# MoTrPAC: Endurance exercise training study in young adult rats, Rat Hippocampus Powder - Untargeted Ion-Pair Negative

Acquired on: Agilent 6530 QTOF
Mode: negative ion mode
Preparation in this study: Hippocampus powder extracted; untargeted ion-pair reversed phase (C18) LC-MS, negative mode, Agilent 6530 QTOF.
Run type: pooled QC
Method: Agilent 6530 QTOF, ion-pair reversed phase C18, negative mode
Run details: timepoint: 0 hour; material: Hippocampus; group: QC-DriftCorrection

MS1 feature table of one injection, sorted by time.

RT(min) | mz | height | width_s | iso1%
6.20 | 574.935 | 2.7e3 | 7 | -
6.20 | 476.958 | 2.5e3 | 14 | -
6.20 | 596.917 | 2.3e3 | 7 | 21
6.20 | 970.889 | 2.1e3 | 8 | -
6.20 | 640.015 | 1.3e3 | 14 | -
6.22 | 736.987 | 3.7e3 | 12 | 17
6.22 | 856.946 | 3.3e3 | 13 | 18
6.22 | 1018.998 | 2.7e3 | 11 | -
6.22 | 872.912 | 1.5e3 | 12 | -
6.22 | 958.973 | 1.3e3 | 19 | -
6.22 | 456.011 | 1.1e3 | 16 | -
6.22 | 1026.773 | 1.1e3 | 8 | -
6.24 | 758.970 | 3.3e3 | 14 | -
6.24 | 779.081 | 3.1e3 | 6 | 31
6.24 | 814.853 | 2.3e3 | 7 | -
6.24 | 899.039 | 1.9e3 | 12 | 39
6.24 | 1012.982 | 1.8e3 | 8 | 25
6.24 | 850.929 | 1.7e3 | 13 | 20
6.24 | 356.999 | 1.6e3 | 12 | -
6.24 | 654.979 | 1.3e3 | 12 | -
6.24 | 1138.958 | 1.2e3 | 13 | -
6.24 | 912.831 | 1.1e3 | 11 | -
6.25 | 259.023 | 4.0e3 | 10 | 23
6.25 | 921.023 | 3.4e3 | 11 | 24
6.25 | 1083.074 | 2.1e3 | 11 | 31
6.25 | 976.905 | 1.9e3 | 13 | -
6.25 | 1040.980 | 1.7e3 | 7 | -
6.25 | 1034.968 | 1.5e3 | 13 | -
6.25 | 752.953 | 1.5e3 | 12 | -
6.25 | 1181.050 | 1.4e3 | 10 | -
6.25 | 915.006 | 1.4e3 | 9 | -
6.25 | 660.995 | 1.3e3 | 12 | 27
6.25 | 878.928 | 1.2e3 | 14 | -
6.25 | 1074.884 | 1.2e3 | 5 | -
6.25 | 928.794 | 1.0e3 | 15 | -
6.27 | 774.938 | 1.2e3 | 13 | -
6.27 | 1132.941 | 1.1e3 | 11 | 59
6.27 | 155.865 | 1.1e3 | 9 | -
6.27 | 1090.847 | 9.9e2 | 12 | -
6.34 | 541.034 | 2.8e3 | 14 | -
6.35 | 197.808 | 2.2e3 | 4 | -
6.35 | 195.811 | 1.7e3 | 4 | -
6.35 | 823.045 | 1.1e3 | 10 | -
6.35 | 780.951 | 1.1e3 | 5 | -
6.40 | 243.970 | 1.2e3 | 3 | -
6.47 | 489.042 | 1.9e3 | 6 | -
6.52 | 406.317 | 2.1e3 | 13 | -
6.52 | 328.939 | 1.2e3 | 7 | -
6.54 | 549.058 | 1.1e3 | 5 | -
6.54 | 579.072 | 1.1e3 | 9 | -
6.55 | 425.066 | 1.2e3 | 10 | -
6.55 | 243.969 | 1.0e3 | 6 | -
6.57 | 419.048 | 2.2e3 | 10 | -
6.60 | 531.063 | 1.7e3 | 6 | -
6.60 | 501.051 | 1.5e3 | 6 | -
6.62 | 89.025 | 4.1e3 | 11 | -
6.62 | 201.038 | 2.0e3 | 4 | -
6.62 | 116.929 | 1.3e3 | 6 | -
6.62 | 1062.016 | 1.1e3 | 5 | -
6.64 | 59.015 | 1.5e3 | 11 | -
6.65 | 203.083 | 1.0e3 | 5 | -
6.67 | 401.025 | 1.5e3 | 11 | -
6.67 | 550.994 | 1.1e3 | 7 | -
6.69 | 453.019 | 1.7e3 | 9 | -
6.69 | 917.003 | 1.7e3 | 10 | -
6.69 | 484.960 | 1.6e3 | 10 | -
6.69 | 964.914 | 1.1e3 | 9 | -
6.70 | 797.044 | 3.6e3 | 6 | 20
6.70 | 819.027 | 3.4e3 | 6 | 21
6.70 | 822.972 | 2.6e3 | 6 | -
6.70 | 259.022 | 2.4e3 | 9 | -
6.70 | 1185.034 | 2.1e3 | 6 | -
6.70 | 841.003 | 1.5e3 | 8 | -
6.70 | 1037.933 | 1.5e3 | 13 | -
6.70 | 1013.018 | 1.5e3 | 8 | -
6.70 | 938.983 | 1.3e3 | 8 | -
6.70 | 492.984 | 1.3e3 | 9 | -
6.70 | 744.987 | 1.3e3 | 9 | -
6.70 | 1007.009 | 1.3e3 | 8 | -
6.70 | 834.996 | 1.3e3 | 6 | -
6.70 | 664.995 | 1.1e3 | 9 | -
6.70 | 932.971 | 1.1e3 | 5 | -
6.70 | 942.930 | 1.0e3 | 8 | -
6.70 | 742.968 | 1.0e3 | 6 | -
6.70 | 647.015 | 9.9e2 | 9 | -
6.70 | 985.022 | 9.8e2 | 7 | -
6.72 | 634.993 | 4.1e3 | 7 | 22
6.72 | 918.992 | 4.1e3 | 7 | 20
6.72 | 656.975 | 4.0e3 | 9 | 18
6.72 | 752.994 | 3.8e3 | 8 | -
6.72 | 991.040 | 3.8e3 | 6 | -
6.72 | 724.997 | 3.6e3 | 7 | -
6.72 | 746.978 | 3.3e3 | 7 | 19
6.72 | 844.955 | 3.1e3 | 7 | -
6.72 | 1194.996 | 2.5e3 | 6 | -
6.72 | 1075.037 | 2.4e3 | 5 | -
6.72 | 570.281 | 1.8e3 | 6 | -
6.72 | 1136.930 | 1.7e3 | 6 | -
6.72 | 1188.979 | 1.4e3 | 6 | -
6.72 | 936.970 | 1.3e3 | 6 | -
